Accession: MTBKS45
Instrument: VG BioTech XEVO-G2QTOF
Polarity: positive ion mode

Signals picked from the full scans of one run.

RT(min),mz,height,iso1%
10.97,196.065,8.9e2,-
10.97,695.408,6.8e2,-
10.97,391.285,7.4e2,34
10.98,149.024,2.1e3,-
10.98,650.380,1.2e3,-
10.98,606.350,1.5e3,49
10.99,280.265,6.8e3,-
10.99,263.238,2.8e3,23
10.99,606.357,1.5e3,-
10.99,245.228,9.2e2,-
10.99,281.268,1.3e3,-
10.99,562.328,1.3e3,-
10.99,101.071,1.6e3,-
10.99,556.442,8.8e2,35
11.00,181.123,8.7e2,-
11.00,171.150,1.4e3,-
11.00,170.097,1.0e3,-
11.00,512.419,1.3e3,29
11.00,658.521,1.1e3,-
11.00,512.413,1.1e3,32
11.01,354.286,8.3e2,-
11.01,251.050,7.6e2,-
11.01,702.545,1.4e3,-
11.01,468.391,1.2e3,30
11.01,424.363,9.8e2,-
11.01,407.339,7.9e2,-
11.02,363.312,1.4e3,-
11.02,319.286,1.5e3,-
11.02,746.557,9.2e2,-
11.02,702.538,1.7e3,-
11.02,424.365,9.6e2,20
11.03,746.568,9.9e2,-
11.03,333.300,7.2e2,-
11.04,571.472,7.1e2,-
11.04,658.512,2.4e3,-
11.04,146.981,7.1e2,-
11.04,181.123,6.8e2,-
11.05,614.485,2.7e3,-
11.05,452.390,7.2e2,-
11.05,571.462,1.1e3,-
